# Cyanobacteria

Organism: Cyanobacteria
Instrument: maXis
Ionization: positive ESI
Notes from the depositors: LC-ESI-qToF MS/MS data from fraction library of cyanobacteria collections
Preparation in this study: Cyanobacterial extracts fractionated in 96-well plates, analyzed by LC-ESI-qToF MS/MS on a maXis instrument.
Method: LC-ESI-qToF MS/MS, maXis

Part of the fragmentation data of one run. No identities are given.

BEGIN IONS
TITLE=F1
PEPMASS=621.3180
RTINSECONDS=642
150.1297 5
173.0798 5
186.1239 6
187.0970 6
216.9210 5
226.9523 5
247.1005 5
270.3223 5
284.2910 5
298.3181 7
307.9006 5
354.3821 5
362.9216 6
432.8412 5
433.9888 5
473.1184 5
481.3639 6
482.3757 6
487.0473 5
488.3438 5
489.2985 5
495.3696 6
517.3403 76
518.3511 13
519.3454 12
520.3342 20
553.3176 100
554.3235 34
555.3155 65
556.3206 32
557.3201 24
557.4351 9
574.3818 5
582.4796 5
618.4278 5
619.3712 7
END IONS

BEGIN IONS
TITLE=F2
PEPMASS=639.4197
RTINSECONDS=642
108.0814 45
110.0619 45
151.0552 39
156.0807 34
158.9637 69
159.9696 41
175.0383 33
177.1032 33
191.0041 34
236.9193 40
255.2241 36
260.9303 34
283.2648 62
301.7131 39
369.8845 38
371.1585 36
378.8903 33
420.8966 40
432.9052 35
437.7861 48
442.8679 46
474.9368 44
503.9143 38
517.3432 48
519.3255 44
549.3554 36
553.3163 100
556.3132 55
556.3644 38
557.3271 59
569.3031 46
579.2902 34
582.3979 39
629.4326 45
637.3506 35
637.3901 46
END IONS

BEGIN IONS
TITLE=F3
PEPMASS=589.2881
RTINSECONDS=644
73.9031 4
139.0362 4
147.0054 5
158.9625 4
173.0783 9
184.8864 3
211.2083 3
226.9540 7
263.1653 3
283.1685 3
301.9026 3
307.2604 27
307.2961 3
308.2640 7
309.2772 4
315.0042 4
347.2624 4
386.1806 4
394.2097 4
420.1747 6
456.3222 4
459.3213 3
479.2126 5
479.3579 4
515.3300 26
516.3306 11
517.3207 11
551.3024 97
552.3029 39
553.3009 90
554.3026 30
555.2980 12
556.2995 5
586.4096 4
587.2783 100
587.4953 8
END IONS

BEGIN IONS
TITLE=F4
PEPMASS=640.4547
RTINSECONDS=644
161.1376 82
175.1327 78
217.1550 72
219.0240 56
225.1119 64
226.9499 100
233.0569 58
257.1569 70
271.1337 50
283.2639 53
305.1128 64
314.1924 50
334.9618 50
344.2431 54
353.1798 50
357.2566 53
371.1553 47
383.0726 63
399.2731 54
437.8642 49
465.3184 47
471.3128 59
484.9405 49
508.1433 53
512.2245 55
530.3382 47
551.3030 63
566.8824 63
569.3066 62
576.8966 58
619.6989 55
637.3129 49
637.4230 77
637.9682 53
638.2637 67
638.5201 56
END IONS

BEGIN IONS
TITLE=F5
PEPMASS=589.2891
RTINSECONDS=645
515.3259 13
516.3278 6
517.3239 5
551.3030 100
552.3057 29
553.3005 71
554.3025 19
555.2984 12
587.2802 98
END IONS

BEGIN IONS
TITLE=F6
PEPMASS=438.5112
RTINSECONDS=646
96.9219 48
149.0258 52
195.0596 61
201.1286 55
211.1794 43
214.2617 100
232.9764 35
235.1975 45
242.2826 48
246.2249 43
266.0008 49
276.9910 55
300.9664 57
302.9789 44
305.2067 55
351.1596 46
357.1498 96
368.0566 43
370.1211 55
371.1602 57
372.1637 50
377.8986 54
381.0773 45
421.8488 43
423.3215 43
434.0252 49
436.2003 49
436.3665 54
END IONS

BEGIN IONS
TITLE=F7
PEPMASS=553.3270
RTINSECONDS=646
131.0042 9
139.0691 10
147.0778 11
148.0326 10
174.0967 15
187.1075 12
206.1263 10
213.1301 9
216.9264 12
221.1157 10
249.1783 11
251.8744 9
298.3450 16
310.0932 10
352.8965 10
377.0403 9
386.9735 11
417.2267 9
418.9642 11
430.9215 11
449.2974 12
455.1710 9
464.5376 10
481.3710 28
482.3805 18
484.2310 10
485.3521 21
517.3417 100
518.3439 57
519.3360 26
520.3420 14
543.8830 11
550.3155 10
550.6239 52
551.3554 61
551.6327 28
END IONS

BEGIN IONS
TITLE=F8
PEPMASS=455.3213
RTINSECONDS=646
113.1054 46
140.1412 33
141.1324 49
158.9626 45
165.0359 48
175.0143 36
176.9784 40
184.9092 46
197.9831 39
199.0232 40
226.2574 47
289.0793 35
298.3381 50
317.9529 34
329.1668 48
367.1257 44
386.1916 28
409.6765 38
413.2673 36
414.2788 100
415.3226 50
436.4871 38
438.3474 35
452.2167 34
453.2062 68
453.3079 32
END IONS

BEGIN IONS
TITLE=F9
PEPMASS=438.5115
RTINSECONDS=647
122.0983 36
135.0806 45
193.0859 32
209.1257 35
232.9843 40
233.9116 34
237.2101 28
241.2636 31
242.2923 42
242.9263 39
284.2917 31
300.9666 41
301.2055 29
315.1510 100
316.1605 37
347.9083 30
352.7241 31
354.9663 35
357.1404 31
364.1656 31
371.1621 85
372.1665 33
372.3566 35
372.8099 29
379.1649 37
399.2517 28
400.8796 31
436.1507 28
436.1946 29
436.2203 63
END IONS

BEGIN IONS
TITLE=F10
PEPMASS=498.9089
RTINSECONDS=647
156.1402 11
158.9646 16
175.1276 8
190.0837 11
197.9692 7
216.9207 7
226.9527 100
232.9843 10
294.9437 15
333.1145 9
333.1690 9
334.1250 10
344.2286 11
357.1441 9
362.9258 13
363.9389 11
388.8378 9
395.1589 9
405.3064 8
431.9262 7
437.4899 8
455.3141 33
457.3127 13
457.3647 8
458.1243 7
466.8138 8
473.3329 9
494.5765 9
495.5693 7
496.3559 10
496.4591 11
496.4990 9
496.5674 8
496.8494 11
497.1949 9
497.2318 7
END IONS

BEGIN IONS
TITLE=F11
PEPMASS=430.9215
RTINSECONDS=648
149.0250 16
158.9649 15
175.0882 5
177.1057 7
201.0950 6
226.9515 100
227.9557 18
265.9816 6
276.1970 6
289.1708 6
294.9362 12
345.2855 6
362.9203 4
363.9113 6
364.9370 6
365.1727 6
369.3102 6
415.2622 11
426.0859 5
428.2425 7
428.2850 10
429.2656 6
429.3210 16
429.3907 7
END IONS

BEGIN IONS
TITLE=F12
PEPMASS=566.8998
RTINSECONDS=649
90.9781 9
135.1154 8
145.0385 9
145.0937 9
151.1480 9
156.0358 8
158.9613 28
159.1108 9
159.9679 13
189.0946 13
193.0500 8
226.9495 100
230.9537 9
239.0957 10
258.2785 10
293.1266 9
294.9409 22
299.0228 8
300.9667 9
309.1026 10
331.1454 8
362.9307 38
401.2264 9
421.0118 9
421.2037 8
430.9098 39
442.3315 9
498.9046 9
503.2573 10
520.1279 8
520.6273 12
546.4622 9
547.3246 9
550.4281 9
563.8519 10
565.3388 9
END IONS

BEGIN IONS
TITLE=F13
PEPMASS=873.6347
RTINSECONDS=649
138.9800 8
158.9625 18
226.9521 39
257.1476 10
265.9641 10
277.1060 8
303.2183 8
311.1674 8
313.1531 9
315.1574 9
332.9766 9
334.1687 8
362.9264 17
397.2266 8
426.9243 10
430.9111 20
439.3859 11
441.1772 11
441.2990 100
442.2951 21
443.2989 10
455.3139 87
456.3145 35
457.2654 12
479.3134 8
505.9125 8
537.8995 8
542.2002 10
555.3973 10
566.8883 16
567.3635 9
607.4360 9
620.5073 10
741.8774 8
845.0688 8
869.5814 8
END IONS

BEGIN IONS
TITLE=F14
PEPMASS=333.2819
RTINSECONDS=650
119.0872 60
129.9861 55
136.0841 54
205.0453 45
221.9706 56
265.9606 100
291.1168 58
291.1576 58
318.1774 47
318.8948 53
331.0835 54
331.1373 47
331.1874 56
331.2608 50
END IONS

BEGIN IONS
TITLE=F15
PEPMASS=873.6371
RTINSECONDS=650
123.1010 11
158.9639 17
224.1431 12
226.9522 31
242.9284 10
243.9415 16
262.8754 12
325.1223 11
345.1971 11
363.9458 12
378.9135 10
401.9247 17
413.2577 10
426.1603 12
430.9147 19
438.5092 15
440.5258 10
441.2966 70
442.2995 30
455.3123 100
455.4776 10
456.3173 43
457.3112 18
461.2803 10
498.9071 17
507.2835 12
524.3622 10
567.8986 14
702.8652 12
776.0352 11
802.5055 10
807.6096 12
816.5638 12
853.5191 10
871.5876 12
873.6244 16
END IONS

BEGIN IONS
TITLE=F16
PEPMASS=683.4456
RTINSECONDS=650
216.9194 26
221.1560 32
226.9450 100
227.1262 25
228.9563 29
232.9785 23
239.9706 37
248.1401 28
259.0725 27
264.1255 24
268.1575 28
271.1488 24
271.1900 29
272.2036 26
282.2803 41
283.2629 28
324.1256 23
325.0542 26
385.1678 33
420.8897 26
456.3487 24
479.0916 36
488.3393 26
489.9105 26
492.4154 24
528.2883 33
577.3807 24
586.3955 24
623.0336 26
640.4085 27
659.8870 24
680.6639 24
680.7678 40
681.3935 36
681.4152 25
681.4842 60
END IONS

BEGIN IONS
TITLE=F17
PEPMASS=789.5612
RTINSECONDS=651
129.9906 35
158.9604 44
187.0318 33
187.0753 35
207.1013 39
217.0831 35
226.9503 97
232.9785 29
233.0818 54
234.0824 29
235.0950 44
242.9329 55
243.9430 34
251.0860 46
261.0745 40
279.0840 47
296.8729 29
297.0940 66
379.1810 38
430.9173 41
447.9025 38
498.8904 48
505.2869 29
555.4121 29
617.3976 83
618.4033 63
619.4081 57
674.4526 43
677.4211 69
729.5303 100
730.5228 56
756.5300 30
786.6006 46
787.4515 44
787.5946 37
787.6590 32
END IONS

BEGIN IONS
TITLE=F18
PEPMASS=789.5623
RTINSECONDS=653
106.9507 18
130.1609 24
149.0686 23
157.0643 20
158.9622 33
182.0310 21
189.0866 25
206.1353 19
217.0911 19
226.9503 100
235.0995 20
247.9866 21
279.0826 66
296.3349 20
297.0951 19
305.1629 21
369.2151 22
393.1644 19
428.8678 20
430.9081 21
447.9065 41
451.2873 19
453.1662 23
505.2733 33
515.4059 20
583.8829 30
617.3981 22
618.3966 22
655.8805 22
677.4220 37
729.5238 51
730.5273 24
762.5518 21
786.0141 19
786.5819 23
787.5813 24
END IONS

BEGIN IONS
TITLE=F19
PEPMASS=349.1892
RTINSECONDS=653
192.1058 71
197.2059 65
235.9525 74
266.0209 66
281.1336 69
301.1984 78
303.1875 60
307.2620 57
324.9252 51
347.1957 100
347.2080 76
347.2519 49
END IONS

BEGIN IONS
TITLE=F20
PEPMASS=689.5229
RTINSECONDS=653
155.0359 33
158.9694 54
176.0772 33
197.0997 43
217.1204 39
226.9510 100
232.1258 39
233.1456 35
260.1755 36
265.9585 33
271.3212 36
283.1693 35
285.1830 76
286.1870 34
288.1469 35
301.2191 35
329.2146 37
353.2451 43
354.2490 53
373.2870 34
388.8478 34
422.3178 34
465.2621 39
468.2689 33
488.8013 36
553.4723 37
577.3625 34
611.5439 38
639.4979 38
671.4974 56
675.6117 41
686.4457 34
686.5641 34
686.9346 38
687.3898 50
687.4738 59
END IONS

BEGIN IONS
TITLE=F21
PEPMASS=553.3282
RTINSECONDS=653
122.0971 15
148.0838 10
159.1135 9
210.1113 8
216.9181 9
219.1071 10
221.0821 10
233.1183 10
263.1577 9
265.9658 10
279.1909 11
282.3260 8
285.1417 9
290.0247 8
298.1635 10
305.1553 10
352.9153 8
401.9208 8
464.5043 14
464.5344 10
469.2125 8
469.9153 9
483.2663 10
485.3526 16
496.2205 8
506.4504 9
517.3428 23
518.3356 27
519.3317 17
543.3832 9
549.3649 8
550.6283 69
551.3501 100
551.4377 11
551.6261 28
553.3267 13
END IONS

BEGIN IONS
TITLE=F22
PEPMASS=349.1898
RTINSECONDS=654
152.9297 50
191.9101 48
213.0087 48
226.9495 50
281.2639 55
311.1448 37
335.1813 48
347.1353 39
347.1629 53
347.1778 47
347.2566 100
347.2931 46
END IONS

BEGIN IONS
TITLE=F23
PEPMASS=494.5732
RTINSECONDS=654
116.0494 5
117.0979 4
162.9391 4
172.1145 4
172.8627 3
226.9514 24
242.2852 4
249.1381 4
254.2856 5
256.3000 4
265.7809 4
269.0546 5
289.0327 4
292.2318 4
327.0739 4
329.1648 4
356.9042 4
357.1472 4
373.2103 4
378.8170 4
384.8831 4
419.3605 4
427.2788 3
428.2953 6
429.2802 4
431.4020 5
451.3213 3
453.2962 5
455.1383 4
455.3131 100
456.3169 20
476.4127 4
491.2987 4
492.3452 5
END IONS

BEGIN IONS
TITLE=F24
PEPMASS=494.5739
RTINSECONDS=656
128.0445 6
158.9610 17
162.9390 7
166.0911 6
171.0048 7
208.1084 10
226.9517 39
235.1277 8
243.2772 6
252.8706 5
294.7816 7
294.9395 7
306.8086 6
320.2430 6
353.3077 8
357.1434 9
359.2196 6
411.1608 6
420.6978 5
423.1953 5
425.1380 8
426.1397 5
431.0255 6
450.4969 5
453.7804 6
454.3147 6
454.9171 8
455.1320 10
455.3134 100
456.3141 18
457.1226 9
458.3573 5
471.7982 7
491.3826 6
492.4537 7
492.5240 7
END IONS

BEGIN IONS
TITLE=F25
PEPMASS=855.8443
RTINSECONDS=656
161.0218 9
226.9518 27
243.1748 8
243.9400 17
253.0700 10
279.1019 12
281.1201 9
287.1275 11
293.0451 10
311.9304 9
362.9229 17
414.0226 11
425.3596 8
427.2770 8
438.5010 35
439.5087 17
441.2954 100
442.3025 41
443.2939 8
447.9040 12
456.3077 13
477.3161 8
498.8879 12
584.8881 8
651.8843 8
719.8513 8
731.5455 8
773.4650 8
788.5300 9
789.5546 24
790.5303 8
820.0075 10
853.5753 16
853.8446 13
854.1935 8
855.8538 8
END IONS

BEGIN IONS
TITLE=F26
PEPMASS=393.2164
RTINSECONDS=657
116.0514 80
149.0237 63
150.0273 68
151.0258 72
173.0170 85
189.0947 100
213.0172 73
226.9503 57
253.0605 93
281.1535 58
305.1551 62
329.1281 63
337.1293 68
351.9288 77
370.9606 58
375.3350 85
377.1917 60
390.2615 80
391.3197 62
391.3551 58
END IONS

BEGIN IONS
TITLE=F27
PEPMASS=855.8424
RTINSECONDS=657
133.0853 10
217.0851 10
226.9534 49
227.2011 9
252.8801 9
285.1516 13
295.0208 9
311.9337 10
341.3038 9
354.0637 9
361.1759 9
362.9238 15
382.9722 10
391.2921 14
412.2429 8
430.9163 10
438.4982 56
439.1402 9
439.5060 27
441.2972 100
442.3048 13
447.1075 9
455.3094 9
456.3826 10
463.3897 9
490.8181 9
566.8795 9
582.8842 10
640.0005 9
649.8295 10
651.8785 10
656.4255 9
702.8651 9
719.8558 13
852.5995 9
853.5912 11
END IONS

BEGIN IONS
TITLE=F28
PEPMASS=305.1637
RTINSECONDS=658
213.2407 67
219.9854 49
303.1074 100
303.1409 88
303.1793 51
303.2362 43
END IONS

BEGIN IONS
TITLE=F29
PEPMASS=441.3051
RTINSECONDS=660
109.1036 5
260.0501 3
284.1040 3
315.2626 3
319.2749 3
347.8008 3
371.1718 6
438.0939 3
438.2475 4
438.2944 3
438.4271 4
438.5034 100
439.2500 6
439.3577 3
439.5067 80
END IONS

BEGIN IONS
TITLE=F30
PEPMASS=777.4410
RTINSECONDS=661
156.0384 3
200.9539 5
201.1712 4
228.1476 4
269.1945 3
356.8247 4
357.1562 3
359.2132 4
362.9187 5
413.2695 4
429.3066 3
430.3188 4
451.2003 7
455.3131 4
508.2688 7
509.2729 5
516.4132 3
563.3175 6
564.3307 3
620.3950 4
641.3818 7
643.3776 3
657.3991 4
676.4492 3
683.4194 12
684.4324 5
697.4352 100
698.4398 51
699.4405 21
699.5344 3
707.4779 3
739.4474 4
END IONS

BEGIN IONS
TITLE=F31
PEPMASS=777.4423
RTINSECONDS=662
123.1187 6
192.1942 6
219.1660 6
226.9524 23
291.1159 7
307.2237 5
352.9030 7
361.2065 5
371.1717 6
429.3205 5
430.3202 8
440.1670 6
451.2451 5
452.2686 5
455.3080 6
466.2860 5
507.2654 11
531.4722 5
563.3166 8
564.3226 6
567.9171 6
605.3347 6
657.3849 5
683.4167 7
697.4357 100
698.4355 55
699.4396 19
700.4438 7
706.6274 10
755.8243 6
774.0634 6
774.4537 6
774.4919 6
774.6484 7
775.4340 9
775.9330 5
END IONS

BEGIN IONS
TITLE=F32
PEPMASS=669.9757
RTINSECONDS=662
106.9774 9
158.9663 13
158.9956 10
163.0026 11
173.1549 10
175.9717 9
221.1058 9
226.9533 25
234.1586 9
247.0662 10
247.9553 8
265.9561 18
271.1148 8
271.2492 11
283.2636 25
284.2644 16
309.2815 14
311.2939 28
312.2905 9
338.1570 10
362.9159 8
430.9138 12
463.8742 10
530.9402 9
542.3679 9
567.9049 9
568.9154 8
569.3949 9
658.9879 11
666.6172 11
667.4117 19
667.5143 14
667.5500 12
668.0916 9
668.3987 17
669.9673 100
END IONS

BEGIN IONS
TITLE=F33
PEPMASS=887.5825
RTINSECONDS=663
175.9533 10
214.1459 11
226.9513 30
245.1496 11
296.9829 11
328.1582 11
336.2462 12
356.1490 11
405.2593 13
441.2859 12
453.3445 13
455.3113 43
459.2115 17
470.3343 18
471.2958 17
481.3206 15
484.2369 16
494.5708 13
495.5721 12
521.2643 17
531.2414 18
532.2379 16
549.2460 16
550.2554 15
559.2365 33
560.2328 21
591.2585 100
592.2611 25
608.2554 11
609.2669 60
824.5984 19
869.5787 12
884.5537 11
884.6179 27
885.5539 16
885.6266 25
END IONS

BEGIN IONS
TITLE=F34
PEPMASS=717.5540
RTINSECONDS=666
95.0914 20
123.0858 21
162.0996 21
189.1279 24
193.1501 20
226.9519 100
251.1968 20
261.1462 23
261.1812 21
269.9957 20
273.1471 32
313.2122 30
329.2097 23
349.1985 20
354.2554 21
362.9210 25
430.9127 41
447.9025 51
449.3365 32
500.4012 22
515.8927 50
517.3973 25
553.4169 22
566.8903 21
582.4422 21
585.4669 23
634.8696 29
647.4988 27
685.5153 24
687.5094 31
699.5351 51
713.5093 30
714.0475 22
714.7124 31
715.4373 35
715.5159 33
END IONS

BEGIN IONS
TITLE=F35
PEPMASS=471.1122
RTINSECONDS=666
116.0516 37
117.0571 17
129.9855 24
150.1300 21
166.0325 24
172.1160 78
173.1150 30
173.1351 26
174.1177 45
184.8950 18
198.9566 14
200.9404 17
215.1372 20
251.1242 23
265.9604 22
266.9634 16
267.9657 18
270.9725 14
284.1986 17
287.0404 17
288.0291 23
329.1793 16
337.1387 21
338.9483 15
351.3027 17
359.8693 20
423.3149 18
427.2814 18
428.2381 17
468.3786 13
468.7951 18
469.2167 22
469.2762 35
469.3309 100
END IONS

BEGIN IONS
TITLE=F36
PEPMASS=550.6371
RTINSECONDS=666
127.0312 21
130.1550 36
158.9599 27
171.0623 26
177.0452 24
219.0897 20
226.9506 19
229.1344 24
229.1765 22
256.2779 21
287.1382 20
289.0296 23
323.1811 29
329.1360 20
345.9116 19
368.8105 25
371.1683 22
441.2191 42
461.2940 24
465.5005 19
466.2522 20
480.1602 24
481.2623 71
483.3005 26
491.3659 21
497.2767 100
515.1898 22
516.3105 26
536.3284 19
543.2634 19
543.8804 40
547.4830 38
548.3446 19
548.8434 19
END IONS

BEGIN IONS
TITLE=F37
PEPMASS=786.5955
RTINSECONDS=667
153.0578 16
158.9635 19
174.9386 25
185.0994 14
207.1022 31
226.9531 34
227.9541 14
251.0891 15
261.0747 23
262.0782 15
279.0857 100
280.0840 24
297.0910 21
322.9844 15
363.9237 15
379.9088 18
384.2552 19
430.9107 18
447.9002 23
455.3298 15
461.3068 16
465.2172 15
465.2816 20
501.9426 15
505.2772 24
515.9005 21
566.9024 18
615.3990 17
617.4016 29
651.8639 15
674.5011 17
677.4095 19
717.5449 15
729.5235 30
730.5322 18
744.8091 16
END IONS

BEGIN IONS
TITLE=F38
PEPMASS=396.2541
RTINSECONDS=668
96.0817 5
102.0628 6
124.0200 6
125.0274 8
126.0329 6
127.0447 6
133.0856 6
134.0951 23
138.0387 6
181.0875 6
183.7887 6
207.1254 6
208.1137 9
220.1603 6
226.9528 5
236.1490 7
237.1496 5
242.9240 5
250.1564 10
278.1911 10
282.2262 6
304.2067 8
322.2596 9
323.2590 12
329.2408 7
338.6957 5
357.1543 7
360.2714 27
361.2698 5
362.2630 6
362.2876 5
393.2108 17
393.8322 7
394.2132 9
394.3457 95
396.2483 100
END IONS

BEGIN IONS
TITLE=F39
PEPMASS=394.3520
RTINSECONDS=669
133.0904 1
134.0972 8
135.1021 1
138.0368 1
149.0278 3
158.9649 1
166.0713 1
172.1132 1
173.1171 1
189.1612 1
207.1057 2
214.9888 2
226.9500 5
243.9366 1
243.9584 2
252.1918 2
273.2201 1
322.2553 7
323.2615 5
324.2845 1
325.0626 1
325.2744 2
329.1728 1
329.2414 1
337.1928 1
344.0015 1
357.1529 2
359.2249 1
360.2708 1
361.2720 1
373.3576 1
391.9396 2
392.1721 2
394.3470 100
END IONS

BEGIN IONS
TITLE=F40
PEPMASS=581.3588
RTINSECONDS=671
107.9681 16
147.1125 8
158.9627 13
175.9565 9
225.1224 9
226.9525 30
243.9432 20
254.2838 14
255.2908 8
256.2977 8
285.2975 8
326.2802 9
344.1346 8
352.3973 10
379.9152 22
397.1891 8
419.0769 9
464.3005 9
481.3789 9
492.5524 9
493.5860 9
497.3181 10
536.5797 9
537.5979 12
541.4373 15
545.3718 100
545.4935 9
546.3710 27
547.3739 28
576.9483 10
578.3389 10
578.5854 11
578.6195 21
579.2354 8
579.3522 39
579.6189 16
END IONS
